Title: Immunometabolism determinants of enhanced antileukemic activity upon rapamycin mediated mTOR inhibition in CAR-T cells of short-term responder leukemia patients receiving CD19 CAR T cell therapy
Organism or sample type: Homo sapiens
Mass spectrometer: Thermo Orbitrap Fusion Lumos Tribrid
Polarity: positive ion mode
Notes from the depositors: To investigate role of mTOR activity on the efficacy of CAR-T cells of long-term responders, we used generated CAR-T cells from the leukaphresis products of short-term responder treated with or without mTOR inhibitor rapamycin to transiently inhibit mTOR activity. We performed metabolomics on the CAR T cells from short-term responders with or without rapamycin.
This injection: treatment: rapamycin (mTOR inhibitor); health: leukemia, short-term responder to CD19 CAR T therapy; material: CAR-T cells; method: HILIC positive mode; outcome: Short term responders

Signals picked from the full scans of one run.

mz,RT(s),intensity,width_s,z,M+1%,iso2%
176.1182,912,1.7e5,9,-,-,-
354.3367,913,2.6e5,5,-,-,-
95.0855,913,2.4e5,17,-,-,-
124.0984,913,1.5e5,9,-,-,-
72.0682,914,6.5e5,3,-,-,-
84.0808,914,3.6e5,8,-,-,-
114.0734,914,2.8e5,12,-,-,-
137.0948,914,2.0e5,9,-,-,-
105.0699,914,1.1e5,15,-,-,-
98.9753,915,4.9e5,6,-,-,-
81.0699,915,3.1e5,15,-,-,-
124.0775,915,1.5e5,6,-,-,-
97.0648,915,1.4e5,9,-,-,-
125.0956,915,1.4e5,10,-,-,-
113.0709,915,8.3e5,5,-,-,-
75.0552,915,2.9e5,3,-,-,-
88.0949,916,3.3e5,4,-,-,-
109.0760,918,1.4e6,5,1,8,-
101.1073,918,1.2e6,2,-,-,-
125.0839,918,9.2e5,5,-,-,-
95.0603,918,6.6e5,2,-,-,-
124.0941,918,3.6e5,3,-,-,-
152.0815,918,2.6e5,2,-,-,-
107.0855,918,1.7e5,17,-,-,-
187.1553,918,1.5e5,5,-,-,-
120.0934,918,1.5e5,5,-,-,-
224.1506,918,1.5e5,7,-,-,-
105.0658,918,1.5e5,12,-,-,-
96.0444,918,1.3e5,4,-,-,-
129.1022,919,1.5e6,3,1,8,9
88.0756,919,1.3e6,6,-,-,-
142.0975,919,1.2e6,5,1,6,-
74.0600,919,1.2e6,5,-,-,-
167.1291,919,1.1e6,4,-,-,-
127.0865,919,1.1e6,5,1,6,10
140.1182,919,9.2e5,4,-,-,-
136.0869,919,8.9e5,2,-,-,-
163.0978,919,8.5e5,5,1,10,-
144.1132,919,8.0e5,4,-,-,-
117.1022,919,7.8e5,4,-,-,-
145.0972,919,7.7e5,5,1,8,-
152.1183,919,7.6e5,5,1,14,40
169.1084,919,7.0e5,4,-,-,-
137.0822,919,6.8e5,5,-,-,-
70.0651,919,6.6e5,4,-,-,-
355.0699,919,6.6e5,12,1,33,18
84.0808,919,6.2e5,4,-,-,-
171.1240,919,6.2e5,4,-,-,-
82.0525,919,6.1e5,3,-,-,-
117.0658,919,5.8e5,5,-,-,-
167.0927,919,5.4e5,5,-,-,-
96.0808,919,5.4e5,3,-,-,-
139.0978,919,5.3e5,5,-,-,-
143.0815,919,5.2e5,5,-,-,-
125.0709,919,5.2e5,5,-,-,-
115.1230,919,5.0e5,3,-,-,-
155.0927,919,4.8e5,5,-,-,-
144.0768,919,4.8e5,5,-,-,-
125.1072,919,4.7e5,6,-,-,-
86.0838,919,4.7e5,5,-,-,-
86.0964,919,4.7e5,5,-,-,-
142.1339,919,4.3e5,4,-,-,-
181.1085,919,4.3e5,4,-,-,-
179.1292,919,4.3e5,5,-,-,-
171.1604,919,4.3e5,4,-,-,-
76.0393,919,4.3e5,3,-,-,-
80.0495,919,4.0e5,5,-,-,-
75.0553,919,4.0e5,6,-,-,-
89.1073,919,3.9e5,4,-,-,-
115.0502,919,3.9e5,5,-,-,-
196.1557,919,3.4e5,5,-,-,-
132.1131,919,3.4e5,5,-,-,-
156.1495,919,3.3e5,4,-,-,-
100.0756,919,3.2e5,18,-,-,-
127.1229,919,3.1e5,4,-,-,-
106.0777,919,3.1e5,12,-,-,-
102.0913,919,3.0e5,18,-,-,-
94.0651,919,3.0e5,4,-,-,-
124.0507,919,2.9e5,3,-,-,-
165.0771,919,2.9e5,5,-,-,-
139.1230,919,2.8e5,4,-,-,-
185.1398,919,2.8e5,5,-,-,-
170.1288,919,2.7e5,3,-,-,-
158.1288,919,2.7e5,3,-,-,-
73.0760,919,2.7e5,5,-,-,-
146.1288,919,2.7e5,3,-,-,-
98.0600,919,2.6e5,5,-,-,-
116.1182,919,2.6e5,5,-,-,-
91.0542,919,2.5e5,14,-,-,-
210.1349,919,2.4e5,4,-,-,-
161.0821,919,2.4e5,4,-,-,-
129.0658,919,2.4e5,4,-,-,-
98.0964,919,2.3e5,3,-,-,-
96.0682,919,2.3e5,4,-,-,-
208.1193,919,2.3e5,5,-,-,-
131.1178,919,2.2e5,4,-,-,-
100.0505,919,2.1e5,5,-,-,-
109.1012,919,2.1e5,16,-,-,-
72.0444,919,2.1e5,14,-,-,-
197.1397,919,2.1e5,3,-,-,-
107.0602,919,2.1e5,2,-,-,-
146.0924,919,2.1e5,4,-,-,-
183.1604,919,2.0e5,4,-,-,-
141.1022,919,2.0e5,4,-,-,-
144.1495,919,1.9e5,4,-,-,-
184.1080,919,1.9e5,4,-,-,-
297.0827,919,1.8e5,11,-,-,-
210.1712,919,1.7e5,4,-,-,-
157.1448,919,1.7e5,5,-,-,-
185.1034,919,1.7e5,5,-,-,-
143.1179,919,1.6e5,3,-,-,-
116.0706,919,1.5e5,18,-,-,-
199.1553,919,1.5e5,3,-,-,-
198.1350,919,1.5e5,5,-,-,-
76.0757,919,1.4e5,3,-,-,-
139.0866,919,1.4e5,4,-,-,-
93.0699,919,1.4e5,7,-,-,-
182.1401,919,1.4e5,4,-,-,-
220.1192,919,1.4e5,5,-,-,-
141.0910,919,1.4e5,14,-,-,-
168.0768,919,1.3e5,3,-,-,-
133.0607,919,1.3e5,5,-,-,-
187.1190,919,1.2e5,5,-,-,-
168.1495,919,1.2e5,5,-,-,-
226.1663,919,1.1e5,4,-,-,-
173.1033,919,1.1e5,4,-,-,-
178.1340,919,1.1e5,5,-,-,-
122.0713,919,1.4e6,5,1,11,-
138.1026,919,1.3e6,4,1,7,-
115.0866,919,1.1e6,4,-,-,-
165.1134,919,1.0e6,5,1,9,-
150.1026,919,1.0e6,3,-,-,-
86.0600,919,9.7e5,5,-,-,-
169.1447,919,9.2e5,4,1,9,-
194.1400,919,8.1e5,5,1,10,-
84.0556,919,8.1e5,5,-,-,-
154.0975,919,7.7e5,4,-,-,-
156.1131,919,6.5e5,4,-,-,-
157.1084,919,6.2e5,5,-,-,-
154.1339,919,6.0e5,4,-,-,-
100.0869,919,5.4e5,4,-,-,-
149.0822,919,5.1e5,5,-,-,-
82.0651,919,4.4e5,4,-,-,-
84.0444,919,4.4e5,5,-,-,-
183.1241,919,4.3e5,4,-,-,-
138.0662,919,4.2e5,4,-,-,-
178.1088,919,3.8e5,5,-,-,-
180.1245,919,3.8e5,5,-,-,-
156.0768,919,3.8e5,5,-,-,-
96.0556,919,3.7e5,5,-,-,-
168.1131,919,3.6e5,4,-,-,-
181.1448,919,3.6e5,5,-,-,-
208.1556,919,3.4e5,4,-,-,-
173.1397,919,3.4e5,4,-,-,-
177.1135,919,3.1e5,5,-,-,-
164.1182,919,2.9e5,4,-,-,-
204.1242,919,2.6e5,5,-,-,-
131.0815,919,2.6e5,5,-,-,-
166.0975,919,2.5e5,5,-,-,-
141.1135,919,2.5e5,4,-,-,-
166.1338,919,2.3e5,4,-,-,-
193.1448,919,2.3e5,4,-,-,-
160.1080,919,2.2e5,4,-,-,-
148.0869,919,2.1e5,5,-,-,-
170.0924,919,2.0e5,5,-,-,-
116.0818,919,2.0e5,5,-,-,-
182.0924,919,1.9e5,5,-,-,-
191.1291,919,1.9e5,4,-,-,-
137.1073,919,1.8e5,5,-,-,-
176.0930,919,1.7e5,5,-,-,-
198.1713,919,1.6e5,3,-,-,-
172.1444,919,1.6e5,2,-,-,-
212.1506,919,1.5e5,4,-,-,-
222.1714,919,1.4e5,5,-,-,-
102.0662,919,1.4e5,4,-,-,-
218.1399,919,1.3e5,5,-,-,-
220.1557,919,1.3e5,6,-,-,-
71.0603,919,1.2e5,3,-,-,-
134.0713,919,1.2e5,5,-,-,-
128.0818,920,1.1e6,5,1,8,12
192.1244,920,6.4e5,5,-,-,-
214.9876,920,3.8e5,22,-,-,-
206.1400,920,2.8e5,5,-,-,-
195.1605,920,2.2e5,4,-,-,-
172.1081,920,1.6e5,4,-,-,-
120.0557,920,1.5e5,5,-,-,-
193.1083,920,1.3e5,6,-,-,-
121.0841,920,1.3e5,6,-,-,-
194.1036,920,1.3e5,5,-,-,-
125.0597,920,1.2e5,6,-,-,-
219.1353,920,1.2e5,5,-,-,-
100.0631,920,9.2e5,2,-,-,-
354.3366,920,6.3e5,3,-,-,-
158.0924,920,5.1e5,5,-,-,-
111.0553,920,3.5e5,2,-,-,-
336.3262,920,3.2e5,3,-,-,-
326.3054,920,3.1e5,2,-,-,-
108.0556,920,2.9e5,5,-,-,-
190.1088,920,2.7e5,5,-,-,-
98.9841,920,2.0e5,11,-,-,-
107.0604,920,1.9e5,3,-,-,-
111.0791,920,1.9e5,6,-,-,-
183.0878,920,1.8e5,4,-,-,-
206.1036,920,1.4e5,5,-,-,-
149.0233,920,1.4e5,17,-,-,-
175.0978,920,1.4e5,3,-,-,-
168.1325,920,1.3e5,3,-,-,-
233.1510,920,1.2e5,5,-,-,-
97.0648,921,1.6e5,6,-,-,-
80.1310,921,3.8e5,10,-,-,-
136.0215,921,3.0e5,18,-,-,-
139.1117,921,1.1e5,17,-,-,-
124.0244,923,2.5e5,3,-,-,-
